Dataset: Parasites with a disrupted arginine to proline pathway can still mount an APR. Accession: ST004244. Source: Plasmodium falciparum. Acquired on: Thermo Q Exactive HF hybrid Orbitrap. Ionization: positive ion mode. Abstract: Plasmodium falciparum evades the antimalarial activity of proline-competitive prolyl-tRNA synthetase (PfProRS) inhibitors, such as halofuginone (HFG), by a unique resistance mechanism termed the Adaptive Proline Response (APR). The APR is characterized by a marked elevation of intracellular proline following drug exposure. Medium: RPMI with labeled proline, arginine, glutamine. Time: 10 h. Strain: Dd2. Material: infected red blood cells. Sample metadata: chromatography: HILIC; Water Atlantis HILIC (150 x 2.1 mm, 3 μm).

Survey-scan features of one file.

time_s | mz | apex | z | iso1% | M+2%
442 | 141.000 | 4.6e5 | - | - | -
443 | 701.557 | 1.7e6 | 1 | 45 | -
443 | 187.225 | 8.5e5 | - | - | -
443 | 622.406 | 3.2e5 | 1 | 29 | 7
443 | 689.557 | 9.7e5 | 1 | 41 | 9
443 | 226.951 | 5.5e5 | - | - | -
443 | 74.096 | 2.6e6 | - | - | -
444 | 86.096 | 7.0e5 | 1 | 6 | -
444 | 100.075 | 2.3e6 | - | - | -
444 | 146.165 | 7.1e5 | - | - | -
444 | 130.159 | 4.7e5 | - | - | -
444 | 144.982 | 4.3e5 | 1 | 6 | -
444 | 195.087 | 3.6e5 | - | - | -
444 | 104.107 | 5.0e5 | 1 | 6 | -
444 | 158.027 | 1.4e6 | - | - | -
444 | 216.085 | 7.9e5 | - | - | -
445 | 118.065 | 4.8e5 | - | - | -
445 | 675.541 | 6.2e5 | 1 | 47 | 7
445 | 144.982 | 4.3e5 | - | - | -
445 | 123.092 | 3.1e5 | 1 | 7 | -
446 | 228.955 | 4.9e5 | - | - | -
446 | 711.539 | 5.0e5 | 1 | 42 | 16
446 | 723.539 | 3.7e5 | 1 | 52 | -
446 | 104.107 | 3.4e5 | - | - | -
446 | 146.165 | 5.0e5 | - | - | -
447 | 228.955 | 2.3e6 | - | - | -
447 | 236.071 | 1.3e6 | - | - | -
447 | 697.523 | 1.0e6 | 1 | 42 | -
447 | 793.542 | 5.0e5 | 1 | 54 | 12
447 | 141.000 | 3.3e5 | - | - | -
447 | 572.331 | 4.5e5 | 1 | 35 | -
448 | 92.981 | 4.0e5 | - | - | -
448 | 158.967 | 3.9e5 | - | - | -
449 | 669.370 | 4.7e5 | 2 | 57 | -
449 | 185.115 | 4.3e5 | - | - | -
449 | 668.868 | 1.8e6 | 1 | 15 | -
449 | 107.727 | 5.4e5 | - | - | -
449 | 90.730 | 5.1e5 | - | - | -
449 | 70.541 | 3.5e5 | - | - | -
449 | 124.724 | 3.2e5 | - | - | -
449 | 236.071 | 2.5e6 | 1 | 11 | 6
449 | 771.350 | 7.7e5 | - | - | -
449 | 132.003 | 5.9e5 | - | - | -
449 | 70.540 | 4.9e5 | - | - | -
449 | 78.094 | 4.7e5 | - | - | -
449 | 107.728 | 4.1e5 | - | - | -
449 | 90.731 | 3.7e5 | - | - | -
449 | 85.648 | 3.4e5 | - | - | -
450 | 737.357 | 7.6e5 | - | - | -
450 | 703.363 | 7.0e5 | - | - | -
450 | 216.922 | 6.3e5 | - | - | -
451 | 362.915 | 4.2e5 | - | - | -
452 | 198.185 | 2.0e6 | - | - | -
453 | 74.096 | 1.6e6 | - | - | -
453 | 88.076 | 3.8e5 | - | - | -
453 | 100.075 | 1.9e6 | - | - | -
454 | 158.027 | 1.1e6 | - | - | -
454 | 102.128 | 8.8e5 | 1 | 12 | -
454 | 301.074 | 3.8e5 | - | - | -
455 | 198.185 | 2.7e6 | - | - | -
455 | 170.100 | 1.1e6 | - | - | -
455 | 216.085 | 6.5e5 | - | - | -
455 | 126.137 | 2.7e6 | - | - | -
456 | 158.027 | 1.1e6 | - | - | -
456 | 226.946 | 5.7e5 | - | - | -
456 | 164.930 | 3.9e5 | - | - | -
456 | 102.128 | 6.6e5 | - | - | -
456 | 124.087 | 6.6e5 | - | - | -
456 | 703.573 | 3.2e5 | - | - | -
456 | 99.091 | 3.8e5 | - | - | -
457 | 100.075 | 2.2e6 | - | - | -
457 | 164.930 | 6.7e5 | - | - | -
457 | 142.948 | 3.8e5 | - | - | -
457 | 124.087 | 7.2e5 | - | - | -
457 | 118.123 | 6.2e5 | - | - | -
457 | 118.086 | 3.8e5 | - | - | -
458 | 306.074 | 2.5e6 | 1 | 9 | -
458 | 238.087 | 5.8e5 | - | - | -
458 | 442.049 | 4.1e5 | - | - | -
458 | 510.037 | 3.3e5 | 1 | 14 | -
458 | 118.065 | 4.7e5 | - | - | -
458 | 144.982 | 4.4e5 | - | - | -
458 | 374.062 | 3.8e5 | 1 | 10 | -
458 | 124.087 | 6.7e5 | - | - | -
458 | 74.096 | 3.0e6 | - | - | -
458 | 142.948 | 1.5e6 | - | - | -
458 | 232.917 | 8.5e5 | - | - | -
459 | 158.027 | 1.5e6 | - | - | -
459 | 216.085 | 8.1e5 | - | - | -
459 | 141.000 | 5.1e5 | - | - | -
459 | 187.225 | 9.2e5 | - | - | -
459 | 118.065 | 4.8e5 | - | - | -
460 | 102.128 | 5.6e5 | - | - | -
460 | 186.912 | 6.8e5 | - | - | -
460 | 124.938 | 6.4e5 | - | - | -
460 | 222.149 | 3.3e5 | 1 | 16 | -
460 | 458.861 | 5.2e5 | 1 | 7 | -
460 | 594.835 | 3.6e5 | 1 | 8 | -
461 | 322.886 | 2.9e6 | 1 | 3 | 2
461 | 436.879 | 1.1e6 | 1 | 4 | -
461 | 368.891 | 9.4e5 | - | - | -
461 | 186.912 | 8.8e5 | - | - | -
461 | 390.873 | 8.0e5 | 1 | 5 | -
461 | 504.866 | 5.6e5 | 1 | 9 | 5
461 | 526.848 | 4.9e5 | 1 | 6 | -
461 | 278.922 | 4.2e5 | - | - | -
461 | 578.819 | 3.1e5 | - | - | -
461 | 124.087 | 7.6e5 | - | - | -
461 | 144.982 | 7.1e5 | - | - | -
461 | 130.159 | 5.4e5 | - | - | -
461 | 510.832 | 5.2e5 | - | - | -
461 | 684.344 | 4.5e5 | 1 | 33 | -
461 | 616.357 | 4.2e5 | 1 | 31 | -
461 | 141.000 | 5.1e5 | - | - | -
462 | 144.982 | 6.7e5 | - | - | -
462 | 284.888 | 3.0e6 | - | - | -
462 | 100.075 | 2.5e6 | - | - | -
462 | 374.857 | 1.4e6 | - | - | -
462 | 352.875 | 1.3e6 | - | - | -
462 | 306.870 | 1.1e6 | - | - | -
462 | 124.938 | 9.8e5 | - | - | -
462 | 442.845 | 9.1e5 | - | - | -
462 | 124.087 | 7.2e5 | - | - | -
462 | 244.896 | 3.6e5 | - | - | -
463 | 382.865 | 1.1e6 | - | - | -
463 | 404.847 | 8.0e5 | - | - | -
463 | 426.829 | 5.2e5 | - | - | -
463 | 195.088 | 3.6e5 | - | - | -
463 | 118.065 | 5.1e5 | - | - | -
463 | 187.225 | 9.2e5 | - | - | -
463 | 146.980 | 3.4e5 | 1 | 7 | -
463 | 126.137 | 9.6e5 | - | - | -
464 | 284.888 | 2.7e6 | - | - | -
464 | 194.115 | 1.1e6 | 1 | 11 | -
464 | 108.084 | 9.9e5 | - | - | -
464 | 144.982 | 7.0e5 | - | - | -
464 | 130.159 | 6.0e5 | - | - | -
464 | 104.070 | 5.9e5 | - | - | -
464 | 140.068 | 4.0e5 | - | - | -
464 | 301.074 | 3.3e5 | - | - | -
464 | 284.009 | 3.3e5 | - | - | -
464 | 106.086 | 5.6e5 | 1 | 5 | -
465 | 104.070 | 9.6e5 | 1 | 5 | 4
465 | 152.048 | 4.0e5 | - | - | -
465 | 288.022 | 4.0e5 | - | - | -
465 | 148.034 | 3.1e5 | - | - | -
465 | 86.060 | 3.1e5 | - | - | -
465 | 108.084 | 1.6e6 | - | - | -
465 | 144.982 | 7.2e5 | - | - | -
465 | 612.323 | 5.1e5 | 1 | 34 | 9
465 | 90.073 | 4.3e5 | - | - | -
466 | 544.337 | 6.1e5 | 1 | 28 | 5
466 | 522.355 | 4.9e5 | 1 | 29 | -
466 | 180.904 | 7.2e5 | - | - | -
466 | 124.938 | 6.3e5 | - | - | -
466 | 153.077 | 5.1e5 | - | - | -
466 | 158.027 | 1.6e6 | - | - | -
466 | 216.085 | 8.7e5 | - | - | -
467 | 104.107 | 6.9e5 | 1 | 6 | -
467 | 187.225 | 1.1e6 | - | - | -
467 | 144.982 | 7.3e5 | - | - | -
467 | 148.060 | 5.4e5 | - | - | -
467 | 196.169 | 2.6e6 | - | - | -
467 | 100.075 | 2.4e6 | - | - | -
467 | 124.087 | 8.0e5 | - | - | -
468 | 197.041 | 8.4e5 | - | - | -
468 | 300.862 | 4.5e5 | - | - | -
468 | 219.023 | 3.4e5 | - | - | -
468 | 148.060 | 9.0e5 | 1 | 6 | -
468 | 316.878 | 7.7e5 | - | - | -
468 | 378.899 | 5.7e5 | 1 | 7 | 8
468 | 338.860 | 4.7e5 | - | - | -
468 | 270.873 | 4.3e5 | - | - | -
468 | 446.887 | 3.7e5 | - | - | -
469 | 248.891 | 1.4e6 | - | - | -
469 | 135.067 | 6.3e5 | - | - | -
469 | 102.128 | 5.0e5 | - | - | -
469 | 206.886 | 4.8e5 | - | - | -
469 | 278.880 | 4.8e5 | - | - | -
469 | 182.902 | 3.4e5 | - | - | -
469 | 156.042 | 3.3e5 | - | - | -
469 | 158.922 | 2.3e6 | - | - | -
469 | 174.938 | 9.3e5 | 1 | 3 | -
469 | 130.159 | 5.8e5 | - | - | -
469 | 213.015 | 5.0e5 | - | - | -
469 | 310.912 | 4.8e5 | 1 | 6 | 9
469 | 234.997 | 3.3e5 | - | - | -
469 | 196.878 | 3.0e6 | - | - | -
469 | 190.912 | 1.4e6 | - | - | -
469 | 174.896 | 1.1e6 | - | - | -
469 | 212.852 | 1.0e6 | - | - | -
469 | 148.060 | 8.6e5 | 1 | 7 | -
470 | 106.950 | 1.3e6 | - | - | -
470 | 332.852 | 6.1e5 | - | - | -
470 | 100.076 | 2.4e6 | - | - | -
470 | 226.951 | 2.2e6 | - | - | -
470 | 174.896 | 1.4e6 | - | - | -
470 | 187.225 | 1.1e6 | - | - | -
470 | 248.891 | 1.1e6 | - | - | -
470 | 264.865 | 9.3e5 | - | - | -
470 | 206.886 | 8.6e5 | - | - | -
470 | 102.128 | 4.9e5 | - | - | -
470 | 274.873 | 2.4e6 | 1 | 4 | 20
470 | 190.912 | 1.8e6 | 1 | 3 | 14
470 | 212.852 | 1.1e6 | - | - | -
470 | 174.938 | 9.6e5 | - | - | -
470 | 124.087 | 7.7e5 | - | - | -
470 | 326.886 | 7.0e5 | - | - | -
470 | 394.873 | 6.6e5 | 1 | 7 | 18
470 | 410.847 | 5.3e5 | 1 | 6 | 21
470 | 198.876 | 4.9e5 | - | - | -
470 | 342.860 | 4.8e5 | - | - | -
470 | 290.847 | 4.3e5 | - | - | -
470 | 348.826 | 4.0e5 | - | - | -
470 | 478.835 | 3.8e5 | 1 | 7 | -
470 | 462.861 | 3.8e5 | 1 | 9 | -
471 | 252.045 | 4.6e5 | 1 | 12 | -
471 | 280.839 | 3.5e5 | - | - | -
471 | 158.027 | 1.3e6 | - | - | -
471 | 104.107 | 2.7e6 | - | - | -
471 | 174.938 | 7.9e5 | - | - | -
471 | 150.112 | 7.5e5 | - | - | -
471 | 144.982 | 6.0e5 | - | - | -
472 | 156.042 | 3.7e5 | - | - | -
472 | 188.068 | 7.2e5 | - | - | -
472 | 210.089 | 4.3e5 | - | - | -
472 | 142.948 | 3.0e6 | - | - | -
472 | 532.337 | 1.1e6 | 1 | 26 | 5
472 | 174.938 | 6.7e5 | - | - | -
473 | 187.225 | 1.1e6 | - | - | -
473 | 616.297 | 3.7e5 | 1 | 27 | 9
473 | 188.068 | 1.2e6 | - | - | -
473 | 124.087 | 7.6e5 | - | - | -
473 | 158.027 | 1.5e6 | - | - | -
473 | 216.085 | 9.0e5 | - | - | -
474 | 118.065 | 4.5e5 | - | - | -
474 | 100.075 | 2.5e6 | - | - | -
474 | 150.112 | 2.2e6 | 1 | 7 | -
474 | 90.977 | 2.2e6 | - | - | -
474 | 188.068 | 1.1e6 | 1 | 7 | 7
474 | 190.912 | 4.9e5 | - | - | -
474 | 226.951 | 2.0e6 | - | - | -
474 | 172.094 | 1.3e6 | 1 | 6 | -
474 | 123.055 | 5.9e5 | 1 | 7 | -
475 | 164.930 | 2.2e6 | - | - | -
475 | 255.097 | 1.1e6 | 1 | 13 | -
475 | 187.225 | 1.0e6 | - | - | -
475 | 106.950 | 6.0e5 | - | - | -
475 | 164.128 | 4.4e5 | 1 | 13 | -
475 | 216.085 | 9.1e5 | - | - | -
475 | 141.000 | 5.8e5 | - | - | -
476 | 118.086 | 3.5e5 | - | - | -
476 | 158.027 | 1.2e6 | - | - | -
476 | 164.930 | 2.0e6 | - | - | -
476 | 158.964 | 6.6e5 | - | - | -
476 | 118.065 | 5.1e5 | - | - | -
476 | 496.339 | 3.6e5 | 1 | 21 | -
476 | 196.169 | 2.5e6 | - | - | -
476 | 226.951 | 1.8e6 | - | - | -
476 | 144.982 | 8.4e5 | - | - | -
476 | 124.087 | 8.3e5 | - | - | -
476 | 195.088 | 4.3e5 | - | - | -
476 | 164.128 | 3.4e5 | - | - | -
477 | 90.976 | 1.9e6 | - | - | -
477 | 130.159 | 6.4e5 | - | - | -
477 | 102.128 | 5.2e5 | - | - | -
477 | 187.225 | 1.1e6 | - | - | -
477 | 144.982 | 8.0e5 | - | - | -
478 | 158.027 | 1.5e6 | - | - | -
478 | 216.085 | 8.6e5 | - | - | -
479 | 100.075 | 2.6e6 | - | - | -
479 | 187.225 | 1.2e6 | - | - | -
479 | 210.089 | 5.3e5 | - | - | -
479 | 172.133 | 4.0e5 | - | - | -
479 | 146.980 | 3.8e5 | - | - | -
479 | 158.027 | 1.3e6 | - | - | -
479 | 102.128 | 5.2e5 | - | - | -
479 | 158.964 | 4.8e5 | 1 | 4 | -
479 | 118.086 | 4.1e5 | - | - | -
479 | 100.075 | 2.7e6 | - | - | -
480 | 130.159 | 6.7e5 | 1 | 9 | -
480 | 210.089 | 5.2e5 | - | - | -
481 | 158.027 | 1.7e6 | - | - | -
481 | 187.225 | 1.1e6 | - | - | -
481 | 141.000 | 5.9e5 | - | - | -
481 | 118.065 | 5.2e5 | - | - | -
481 | 196.169 | 2.7e6 | - | - | -
481 | 348.069 | 1.1e6 | - | - | -
481 | 130.159 | 6.3e5 | - | - | -
482 | 100.075 | 2.5e6 | - | - | -
482 | 118.065 | 5.2e5 | - | - | -
483 | 247.166 | 6.6e5 | - | - | -
483 | 90.091 | 5.8e5 | - | - | -
484 | 241.101 | 2.0e6 | - | - | -
484 | 120.102 | 9.8e5 | - | - | -
484 | 90.977 | 9.4e5 | - | - | -
484 | 120.102 | 1.0e6 | - | - | -
485 | 216.085 | 9.6e5 | - | - | -
485 | 102.128 | 4.9e5 | - | - | -
485 | 351.056 | 8.0e5 | 1 | 11 | -
485 | 559.123 | 1.9e6 | - | - | -
485 | 284.163 | 1.6e6 | - | - | -
485 | 543.150 | 1.6e6 | - | - | -
485 | 575.097 | 6.0e5 | 1 | 18 | -
485 | 302.114 | 5.5e5 | - | - | -
485 | 132.065 | 5.0e5 | - | - | -
486 | 537.142 | 1.2e6 | 1 | 21 | -
486 | 131.118 | 7.7e5 | - | - | -
486 | 262.084 | 5.5e5 | - | - | -
486 | 172.133 | 5.3e5 | - | - | -
486 | 264.086 | 3.8e5 | - | - | -
486 | 171.149 | 3.6e5 | - | - | -
486 | 158.027 | 1.9e6 | - | - | -
486 | 118.065 | 6.3e5 | - | - | -
486 | 262.087 | 4.7e5 | - | - | -
486 | 501.191 | 3.8e5 | - | - | -
486 | 100.075 | 2.7e6 | - | - | -
486 | 240.105 | 1.8e6 | - | - | -
486 | 759.265 | 1.3e6 | 1 | 30 | -
486 | 781.247 | 6.3e5 | - | - | -
487 | 737.284 | 2.5e6 | 1 | 27 | 13
487 | 240.103 | 1.6e6 | - | - | -
487 | 479.200 | 1.0e6 | 1 | 20 | -
487 | 517.156 | 4.3e5 | - | - | -
487 | 479.209 | 3.3e5 | - | - | -
488 | 74.096 | 2.8e6 | - | - | -
488 | 279.059 | 1.2e6 | - | - | -
488 | 133.061 | 6.4e5 | - | - | -
489 | 141.000 | 6.5e5 | - | - | -
489 | 194.115 | 6.5e5 | - | - | -
489 | 301.041 | 4.0e5 | - | - | -
489 | 315.017 | 3.0e6 | 1 | 8 | 14
489 | 118.086 | 5.2e5 | - | - | -
490 | 158.027 | 1.8e6 | - | - | -
490 | 144.982 | 7.8e5 | - | - | -
490 | 279.059 | 3.1e5 | - | - | -
490 | 196.169 | 3.0e6 | 1 | 14 | -
490 | 100.075 | 2.9e6 | - | - | -
490 | 124.087 | 2.1e6 | - | - | -
491 | 194.154 | 3.3e5 | - | - | -
492 | 124.087 | 2.7e6 | - | - | -
492 | 164.930 | 5.0e5 | - | - | -
492 | 100.075 | 2.8e6 | - | - | -
492 | 187.225 | 1.3e6 | - | - | -
492 | 216.085 | 1.1e6 | - | - | -
492 | 141.000 | 6.5e5 | - | - | -
493 | 144.982 | 8.7e5 | - | - | -
493 | 102.128 | 5.5e5 | - | - | -
493 | 158.027 | 1.3e6 | - | - | -
494 | 100.075 | 2.7e6 | - | - | -
494 | 90.976 | 4.7e5 | - | - | -
494 | 146.980 | 4.3e5 | - | - | -
494 | 142.948 | 6.9e5 | - | - | -
494 | 141.000 | 6.7e5 | - | - | -
494 | 102.128 | 5.8e5 | - | - | -
495 | 152.093 | 6.4e5 | - | - | -
495 | 135.067 | 3.4e5 | - | - | -
495 | 261.087 | 2.3e6 | - | - | -
495 | 142.948 | 6.5e5 | - | - | -
495 | 172.133 | 4.9e5 | - | - | -
495 | 247.158 | 4.9e5 | - | - | -
496 | 144.982 | 9.3e5 | - | - | -
496 | 199.188 | 5.6e5 | - | - | -
496 | 195.088 | 5.2e5 | - | - | -
496 | 206.140 | 4.2e5 | - | - | -
496 | 90.977 | 3.9e5 | - | - | -
496 | 147.076 | 3.3e5 | - | - | -
496 | 117.068 | 5.4e5 | - | - | -
496 | 116.071 | 4.3e5 | - | - | -
496 | 146.980 | 3.8e5 | - | - | -
497 | 247.159 | 5.2e5 | - | - | -
497 | 192.123 | 5.5e5 | - | - | -
497 | 100.075 | 2.7e6 | - | - | -
497 | 144.982 | 9.5e5 | - | - | -
497 | 116.071 | 7.2e5 | - | - | -
497 | 130.159 | 6.9e5 | - | - | -
497 | 102.128 | 5.7e5 | - | - | -
498 | 142.948 | 6.6e5 | - | - | -
498 | 247.175 | 4.8e5 | - | - | -
498 | 117.068 | 1.1e6 | 1 | 5 | -
498 | 100.075 | 2.9e6 | - | - | -
499 | 117.068 | 9.0e5 | - | - | -
499 | 90.976 | 3.7e5 | - | - | -
499 | 206.140 | 4.9e5 | - | - | -
499 | 192.123 | 1.7e6 | 1 | 10 | -
499 | 203.139 | 3.9e5 | 1 | 10 | -
500 | 248.164 | 1.8e6 | - | - | -
500 | 102.128 | 5.9e5 | - | - | -
500 | 172.133 | 5.3e5 | - | - | -
500 | 158.027 | 1.7e6 | - | - | -
501 | 216.085 | 1.0e6 | - | - | -
501 | 164.930 | 4.5e5 | - | - | -
502 | 118.065 | 5.6e5 | - | - | -
502 | 158.027 | 1.8e6 | - | - | -
502 | 141.000 | 6.4e5 | - | - | -
503 | 184.985 | 5.7e5 | - | - | -
503 | 100.075 | 2.8e6 | - | - | -
503 | 118.086 | 7.0e5 | - | - | -
503 | 130.159 | 6.7e5 | 1 | 14 | -
503 | 249.172 | 6.3e5 | - | - | -
